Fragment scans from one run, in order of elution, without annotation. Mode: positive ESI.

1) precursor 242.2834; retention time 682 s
[
85.101|12
112.119|11
225.053|9
233.992|6
242.286|100
]

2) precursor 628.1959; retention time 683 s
[
223.062|85
224.063|13
225.042|31
267.001|14
283.032|17
285.011|39
299.060|66
355.067|53
356.075|18
359.023|14
371.101|100
372.103|21
373.091|16
445.117|21
]

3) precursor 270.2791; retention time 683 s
[
95.040|9
109.101|8
123.117|8
136.053|5
137.052|7
188.080|6
249.887|11
270.281|100
]

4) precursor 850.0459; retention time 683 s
[
147.084|6
184.072|11
279.977|5
385.276|8
481.296|6
501.002|7
563.966|9
583.976|5
655.977|7
675.981|19
696.001|5
808.000|100
809.002|24
850.052|46
]

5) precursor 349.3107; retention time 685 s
[
113.131|4
123.071|4
137.093|5
137.128|5
151.110|8
165.129|5
175.149|4
198.148|6
205.048|4
219.134|4
222.013|5
247.177|7
300.375|4
349.308|100
]

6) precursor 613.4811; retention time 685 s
[
151.152|9
183.113|10
201.162|10
209.153|8
219.175|8
261.224|12
285.015|11
335.259|17
348.159|9
594.390|12
595.475|13
610.333|17
610.465|19
613.481|100
]

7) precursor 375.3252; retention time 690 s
[
97.098|5
113.023|3
122.067|4
123.012|3
123.042|90
124.047|12
151.089|3
179.110|3
218.748|3
222.178|4
291.228|4
305.250|3
373.246|6
375.324|100
]

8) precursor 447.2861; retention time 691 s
[
108.077|5
137.138|8
151.079|8
165.807|7
177.091|12
183.044|5
187.038|45
223.166|5
429.373|14
430.372|9
441.920|6
445.232|16
445.377|12
447.286|100
]

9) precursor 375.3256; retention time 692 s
[
76.884|12
105.071|8
122.090|7
123.044|82
123.094|7
125.061|7
139.072|7
203.178|6
277.212|7
339.264|7
356.276|6
373.132|7
373.197|7
375.329|100
]

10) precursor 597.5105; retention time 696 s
[
111.116|8
125.134|14
151.115|7
163.152|7
217.197|27
218.195|6
235.204|13
253.214|21
254.216|8
282.249|6
299.256|100
300.258|6
411.394|9
597.511|20
]

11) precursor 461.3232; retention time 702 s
[
103.040|2
123.118|3
149.063|2
161.129|2
179.064|3
197.116|2
373.313|2
417.335|16
418.342|5
419.745|2
443.352|2
459.219|2
459.377|2
461.322|100
]

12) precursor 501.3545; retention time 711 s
[
111.044|3
148.014|16
152.067|4
176.079|5
190.061|4
215.191|4
224.974|4
235.047|7
347.173|7
368.798|4
403.242|6
423.247|4
499.219|4
501.358|100
]

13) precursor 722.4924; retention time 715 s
[
184.074|22
383.146|11
439.205|21
495.266|41
496.269|11
551.326|31
552.334|10
607.393|25
608.396|9
663.454|67
664.454|25
685.437|100
686.436|25
719.577|11
]

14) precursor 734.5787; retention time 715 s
[
184.076|50
282.284|30
300.290|28
536.492|21
552.336|25
554.513|56
555.521|21
572.522|100
573.526|29
607.389|27
731.491|64
732.498|61
732.550|39
734.570|29
]

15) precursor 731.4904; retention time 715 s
[
184.073|36
264.270|7
282.278|16
552.331|9
554.518|13
572.523|25
573.541|8
607.391|9
663.429|7
686.439|50
687.445|100
688.442|18
728.524|12
731.493|23
]

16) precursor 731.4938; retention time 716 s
[
87.043|5
184.073|31
313.272|4
416.328|4
495.259|6
551.357|4
608.388|5
686.436|47
687.440|100
688.448|15
689.454|4
705.443|6
729.540|6
731.492|21
]

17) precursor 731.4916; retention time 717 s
[
184.073|28
234.183|3
282.282|5
495.265|4
551.317|5
572.523|4
608.399|6
663.446|6
685.435|8
686.440|54
687.443|100
688.450|13
728.536|3
731.491|18
]

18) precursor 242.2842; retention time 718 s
[
99.119|12
133.102|13
183.126|9
195.108|13
226.220|9
242.282|100
]

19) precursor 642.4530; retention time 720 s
[
217.146|14
336.157|17
349.170|17
350.171|15
364.193|29
366.205|14
376.190|20
404.222|19
472.287|36
473.290|22
624.437|54
625.449|21
640.406|26
642.455|100
]

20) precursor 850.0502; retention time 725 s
[
87.046|7
97.070|5
184.071|9
189.113|9
297.932|6
319.932|5
563.960|7
675.983|14
685.426|7
808.002|100
809.008|19
846.596|7
847.596|7
850.043|39
]

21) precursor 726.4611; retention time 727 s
[
439.203|9
440.210|5
495.266|13
496.268|9
551.331|7
552.331|7
607.392|6
608.394|9
663.452|10
664.458|20
665.458|5
685.436|100
686.439|48
687.440|8
]

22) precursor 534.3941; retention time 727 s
[
133.082|7
231.142|6
267.122|6
291.151|6
293.107|6
294.114|24
295.121|11
308.127|25
322.144|6
350.178|8
364.194|12
392.219|9
518.365|8
534.395|100
]

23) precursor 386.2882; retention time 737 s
[
106.065|100
107.069|9
112.019|5
119.088|6
167.142|5
176.123|5
203.026|4
209.079|4
295.158|4
299.065|4
338.337|5
341.195|5
384.272|5
386.287|8
]

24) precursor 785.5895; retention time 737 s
[
125.000|4
184.073|100
185.076|8
186.076|2
781.555|5
782.568|9
785.585|16
]

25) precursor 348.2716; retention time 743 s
[
97.064|6
106.064|100
107.064|11
118.066|5
133.933|4
149.138|6
161.124|5
213.151|5
223.136|7
249.144|5
280.135|7
323.961|6
331.743|7
346.310|5
]

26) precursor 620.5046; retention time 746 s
[
188.108|5
201.115|5
202.123|10
216.141|3
217.145|3
337.271|3
576.441|7
577.443|3
604.472|51
605.473|19
606.479|3
617.511|11
618.492|4
620.505|100
]

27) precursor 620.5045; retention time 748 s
[
174.090|2
188.109|2
202.123|11
217.146|6
310.148|2
560.445|2
576.440|3
604.472|58
605.474|26
606.472|4
617.505|4
618.457|5
618.514|4
620.503|100
]

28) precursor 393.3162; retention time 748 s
[
170.109|4
173.130|3
181.099|6
183.115|7
195.114|3
197.133|4
198.135|3
211.147|5
215.147|3
253.160|18
268.183|41
269.184|11
273.174|3
393.318|100
]

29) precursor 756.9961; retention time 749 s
[
87.043|29
184.073|68
185.078|5
258.158|4
612.511|5
733.493|9
733.999|5
753.534|6
754.017|42
754.443|5
754.516|49
754.588|13
755.015|17
756.998|100
]

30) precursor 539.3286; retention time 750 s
[
157.122|14
252.266|12
282.274|32
309.115|10
311.306|9
365.168|18
477.292|21
497.279|100
498.278|39
504.494|12
519.503|11
537.345|18
537.534|20
539.326|87
]

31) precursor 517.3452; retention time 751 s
[
251.047|97
307.110|61
308.114|16
363.170|100
364.173|23
365.175|10
419.230|47
420.231|10
475.297|88
476.301|19
515.252|11
515.343|50
515.437|10
517.347|9
]

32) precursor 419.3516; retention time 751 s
[
125.060|3
153.054|100
154.058|4
162.065|2
165.092|2
173.074|2
263.127|2
348.247|2
356.270|3
356.773|2
375.275|2
382.784|4
417.367|3
419.353|74
]

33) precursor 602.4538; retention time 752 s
[
204.103|9
322.151|6
323.154|7
323.244|8
324.261|8
348.160|8
391.214|7
405.219|8
432.236|7
502.333|8
517.368|8
572.402|8
586.440|9
602.459|100
]

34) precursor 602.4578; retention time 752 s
[
188.106|6
204.106|9
277.219|8
322.136|6
323.151|4
323.258|5
334.244|6
348.156|9
474.295|4
516.347|7
586.463|6
599.462|6
600.430|5
602.456|100
]

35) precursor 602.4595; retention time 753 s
[
133.084|6
204.102|10
322.142|7
323.148|10
323.253|9
334.241|9
348.159|14
376.186|12
391.211|7
404.219|7
474.295|9
516.346|22
599.471|6
602.457|100
]

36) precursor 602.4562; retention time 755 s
[
204.102|11
257.226|5
323.151|10
334.144|5
334.251|5
348.162|13
349.160|7
474.306|7
502.330|6
516.350|8
544.380|7
572.412|6
599.464|5
602.458|100
]

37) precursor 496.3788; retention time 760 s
[
159.107|3
160.109|4
161.098|4
188.106|34
189.127|7
190.085|6
216.138|96
217.139|13
218.119|11
219.120|4
234.148|58
235.151|9
493.312|7
496.382|100
]

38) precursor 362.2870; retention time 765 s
[
106.066|100
108.091|11
137.135|15
141.088|17
163.152|15
182.015|13
186.163|13
260.064|16
272.110|12
276.146|10
324.360|15
326.736|16
340.721|12
360.365|9
]

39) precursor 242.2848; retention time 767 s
[
153.053|4
183.077|5
197.993|5
198.047|4
225.040|3
242.287|100
]

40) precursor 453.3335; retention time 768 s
[
141.089|6
177.089|8
187.035|53
188.038|11
204.051|6
237.071|6
238.118|6
268.173|6
271.999|6
436.335|7
451.196|8
451.234|12
451.372|11
453.337|100
]

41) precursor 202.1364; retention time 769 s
[
80.029|9
114.088|5
120.057|100
122.041|7
132.966|6
142.086|11
144.091|11
146.098|7
175.094|9
177.976|17
202.136|29
]

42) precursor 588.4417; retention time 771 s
[
280.090|4
280.136|5
294.111|10
295.115|7
308.130|25
309.133|6
350.178|6
364.195|4
378.203|5
406.231|5
420.258|5
421.257|5
477.321|4
588.439|100
]

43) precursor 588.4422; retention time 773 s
[
81.070|7
109.100|10
177.065|7
263.166|10
294.114|19
295.129|10
308.122|14
313.269|10
378.208|20
406.244|7
541.513|7
585.493|13
586.498|10
588.440|100
]

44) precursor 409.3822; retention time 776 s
[
83.088|12
95.085|11
105.070|7
111.117|11
123.120|13
133.099|8
135.117|11
147.118|8
159.114|8
163.145|9
245.223|7
257.215|6
271.246|7
409.385|100
]

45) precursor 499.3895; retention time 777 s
[
151.077|8
165.054|4
165.093|4
167.070|30
188.037|3
193.085|7
203.105|3
207.103|5
221.117|4
263.164|3
413.336|5
431.351|100
432.356|30
433.361|5
]

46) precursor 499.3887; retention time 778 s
[
81.071|5
87.049|4
165.093|3
167.070|20
179.070|8
187.035|3
207.106|3
217.118|5
221.122|5
431.353|100
432.352|22
433.352|8
455.343|7
457.282|4
]

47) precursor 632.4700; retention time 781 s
[
149.095|18
150.098|4
165.096|4
176.070|12
205.119|4
294.105|4
350.134|4
355.287|4
604.474|21
605.480|13
616.459|4
629.514|5
630.512|7
632.467|100
]

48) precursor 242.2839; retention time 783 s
[
83.084|5
86.105|7
114.953|6
153.124|6
197.996|6
198.225|4
224.130|3
242.282|100
]

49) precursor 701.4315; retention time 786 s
[
83.086|3
95.084|5
184.074|29
315.233|4
339.284|7
561.476|5
660.451|4
698.455|14
698.527|4
698.952|7
699.474|7
699.533|5
699.594|5
701.431|100
]

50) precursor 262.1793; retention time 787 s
[
148.088|4
152.112|3
160.090|4
177.076|4
220.166|4
256.897|6
262.182|100
]

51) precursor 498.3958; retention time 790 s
[
141.129|10
173.082|25
176.081|9
188.110|22
189.112|29
191.073|10
203.121|9
205.108|12
216.136|88
231.065|11
234.149|87
235.151|20
495.850|9
498.393|100
]

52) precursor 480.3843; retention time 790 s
[
89.061|4
164.102|5
169.085|5
174.096|5
188.107|5
189.111|8
202.125|7
218.155|100
219.159|27
281.246|4
425.328|5
463.445|7
464.334|4
480.384|13
]

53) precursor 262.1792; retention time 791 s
[
80.946|5
81.071|4
123.044|5
137.163|3
148.072|4
161.077|4
161.090|5
189.078|7
199.148|5
258.745|3
262.177|100
]

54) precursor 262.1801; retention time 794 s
[
145.065|6
161.089|7
162.136|6
184.104|4
188.079|8
204.100|4
205.127|5
207.077|9
221.179|6
228.896|4
234.886|3
244.118|7
262.182|100
]

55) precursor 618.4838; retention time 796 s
[
202.123|8
308.128|11
310.144|7
324.167|7
350.173|6
574.427|5
600.444|13
601.445|13
602.463|11
603.478|8
604.469|8
615.445|7
616.474|13
618.489|100
]

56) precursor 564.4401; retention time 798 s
[
202.121|12
217.147|4
264.267|6
282.279|7
536.411|4
544.472|3
544.500|6
545.507|4
548.410|24
549.413|13
562.330|3
562.442|4
562.498|4
564.441|100
]

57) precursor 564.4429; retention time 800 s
[
202.122|8
203.122|4
252.269|5
264.269|31
265.271|6
282.280|12
299.314|4
310.310|11
544.507|16
545.515|4
548.408|17
549.409|6
561.322|4
564.442|100
]

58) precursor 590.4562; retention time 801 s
[
188.107|5
202.125|6
217.144|3
294.115|2
295.117|2
308.130|4
310.309|3
546.391|6
574.426|24
575.427|6
576.437|2
587.545|5
588.549|2
590.456|100
]

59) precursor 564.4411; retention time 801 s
[
202.120|6
264.268|39
265.271|12
282.281|33
283.283|9
299.307|6
310.308|33
544.512|17
548.413|23
549.402|10
561.332|8
561.366|8
562.321|6
564.440|100
]

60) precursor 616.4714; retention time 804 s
[
149.098|6
174.093|5
204.103|10
320.158|4
336.165|5
337.168|7
352.192|7
362.177|8
377.197|5
516.343|5
530.367|6
600.442|4
602.461|4
616.471|100
]

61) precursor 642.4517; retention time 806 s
[
174.092|12
202.124|10
215.128|7
232.134|6
248.126|29
362.178|7
364.192|8
376.190|14
390.205|8
540.351|9
624.443|94
625.448|35
626.445|22
642.451|100
]

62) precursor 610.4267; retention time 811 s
[
149.096|10
187.107|12
204.102|93
205.106|11
336.160|10
337.166|44
338.169|10
352.190|10
362.172|22
392.226|10
526.327|21
527.344|11
607.453|13
610.427|100
]

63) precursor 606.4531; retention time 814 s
[
204.101|23
268.098|5
283.117|5
337.164|6
362.174|5
561.429|8
562.429|9
563.435|29
564.441|11
578.458|15
579.457|10
603.407|6
604.448|5
606.452|100
]

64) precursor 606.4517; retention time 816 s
[
165.091|16
204.096|7
429.380|7
561.443|8
563.440|20
564.433|8
578.454|24
579.475|8
586.452|8
603.405|17
603.468|12
604.407|14
604.467|15
606.452|100
]

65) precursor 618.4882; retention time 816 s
[
172.075|4
173.083|11
174.090|4
186.090|9
188.105|9
201.115|40
202.122|16
216.138|100
217.145|53
218.149|7
336.155|4
602.453|6
616.474|24
618.487|62
]

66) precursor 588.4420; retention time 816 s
[
177.055|16
278.116|3
279.125|7
307.121|8
308.129|11
334.142|4
362.176|4
460.290|4
502.330|9
517.348|4
558.398|5
573.428|4
576.436|4
588.442|100
]

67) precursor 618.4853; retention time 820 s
[
172.075|14
173.084|12
201.114|60
202.119|41
216.138|100
217.146|47
231.210|12
600.441|29
602.456|32
603.452|19
604.480|40
615.517|28
616.474|63
618.489|86
]

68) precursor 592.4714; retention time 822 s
[
142.941|7
174.091|5
177.053|11
202.122|11
294.111|5
548.405|11
549.413|6
576.442|42
577.441|22
578.439|5
589.438|12
589.513|6
590.471|35
592.475|100
]

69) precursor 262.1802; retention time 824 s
[
122.061|6
161.093|7
189.097|7
193.076|5
247.151|7
262.182|100
]

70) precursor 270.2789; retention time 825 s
[
98.106|6
113.061|8
125.115|7
146.081|9
151.100|7
153.047|5
212.130|11
218.023|4
226.239|7
226.255|11
251.110|7
268.261|4
270.277|100
]

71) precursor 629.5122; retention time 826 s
[
81.071|10
121.098|9
188.106|9
201.111|21
202.121|9
216.138|61
217.144|46
347.259|12
606.468|11
626.464|56
626.574|10
627.452|16
627.496|44
629.512|100
]

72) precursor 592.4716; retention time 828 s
[
142.939|4
188.106|4
202.122|9
511.285|6
548.409|5
549.411|4
564.435|2
576.441|32
577.443|14
578.455|3
589.449|3
590.472|49
590.539|2
592.473|100
]

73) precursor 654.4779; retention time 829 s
[
232.131|16
418.249|25
419.247|10
474.318|50
475.316|15
530.373|42
531.377|21
586.440|100
587.441|33
603.457|12
610.427|28
638.607|12
651.505|22
652.493|18
]

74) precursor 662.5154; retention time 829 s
[
149.097|16
189.129|10
202.120|18
248.128|100
249.130|15
530.382|7
631.471|7
644.508|65
645.503|27
647.486|8
648.485|7
659.521|23
660.493|8
662.514|73
]

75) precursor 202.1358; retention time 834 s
[
100.074|8
102.090|11
102.947|7
120.057|100
135.985|14
153.058|9
167.104|11
177.977|14
178.959|29
191.030|13
202.135|57
]

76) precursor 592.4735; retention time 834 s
[
135.082|4
142.939|18
164.919|4
188.109|6
202.119|6
217.148|5
264.251|4
511.280|9
548.411|13
576.441|42
577.441|20
589.514|4
590.471|27
592.473|100
]

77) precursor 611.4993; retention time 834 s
[
164.925|3
263.158|7
264.157|3
302.229|4
323.046|3
397.387|3
511.425|4
573.514|2
576.465|2
608.459|5
609.352|8
609.421|5
609.491|17
611.501|100
]

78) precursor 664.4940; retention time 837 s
[
191.111|13
202.121|18
203.130|14
234.115|13
248.129|25
350.173|24
495.262|20
616.472|39
617.483|15
618.447|25
646.480|29
661.464|15
662.500|40
664.495|100
]

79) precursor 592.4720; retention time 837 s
[
174.091|3
188.104|3
202.124|14
216.138|3
217.148|6
512.289|2
548.411|4
549.426|2
563.428|2
576.444|27
577.443|11
578.453|2
590.475|33
592.473|100
]

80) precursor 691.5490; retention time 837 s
[
123.082|3
267.210|3
306.206|2
353.267|3
409.274|3
415.273|5
416.285|4
606.536|3
661.452|2
688.443|2
688.547|6
689.440|5
689.546|7
691.549|100
]

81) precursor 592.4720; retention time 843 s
[
174.090|3
188.108|3
202.123|12
216.139|2
217.147|4
218.150|2
532.412|2
548.414|5
549.417|3
563.429|1
576.440|14
577.446|6
578.461|1
592.473|100
]

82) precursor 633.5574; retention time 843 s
[
145.099|14
159.116|14
189.092|17
202.117|16
297.134|16
307.260|32
364.190|21
366.208|18
615.457|14
615.510|21
615.548|19
616.473|18
630.489|100
631.492|46
]

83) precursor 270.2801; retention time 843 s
[
85.101|20
169.106|9
200.081|6
213.214|8
268.264|9
270.277|100
]

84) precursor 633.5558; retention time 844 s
[
189.091|20
202.121|16
216.139|18
282.112|23
296.126|23
307.264|15
350.168|23
364.194|30
366.202|15
615.465|20
615.536|20
630.486|100
631.401|17
631.491|67
]

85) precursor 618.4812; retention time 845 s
[
176.108|7
202.123|13
309.134|7
319.124|7
569.494|7
588.446|9
601.450|8
602.456|10
603.462|11
615.535|27
616.433|7
616.470|9
616.537|13
618.485|100
]

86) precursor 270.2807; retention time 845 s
[
85.020|71
85.101|94
87.045|100
124.069|47
141.982|65
159.112|44
198.187|82
213.119|65
251.195|77
268.252|77
]

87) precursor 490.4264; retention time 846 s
[
137.098|7
151.077|4
165.090|18
166.089|4
207.100|75
208.103|8
450.785|4
464.521|4
473.343|5
473.396|100
474.401|27
475.395|4
475.434|6
487.404|4
]

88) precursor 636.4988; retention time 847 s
[
164.075|7
190.084|6
202.123|5
216.138|13
217.146|4
306.150|5
416.352|7
562.459|9
575.437|4
590.454|7
633.401|6
633.503|33
634.511|16
636.500|100
]

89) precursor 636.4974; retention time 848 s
[
151.074|2
166.088|3
202.124|5
216.134|5
217.143|6
310.139|3
416.353|8
462.301|2
575.434|4
590.458|5
633.504|17
634.507|8
634.942|3
636.498|100
]

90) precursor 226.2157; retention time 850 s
[
109.099|7
117.983|13
121.102|7
124.094|8
140.993|11
145.953|11
149.078|8
161.967|10
173.130|8
179.958|11
184.204|28
184.982|29
201.011|9
226.218|100
]

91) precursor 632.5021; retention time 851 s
[
149.096|21
173.084|9
186.092|13
201.116|70
202.118|21
205.121|7
216.138|100
217.145|53
415.357|43
615.479|7
616.469|16
629.498|9
630.487|20
632.505|89
]

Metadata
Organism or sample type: Mus musculus
Instrument: maXis
Data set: CalTech murine model autism study
Accession: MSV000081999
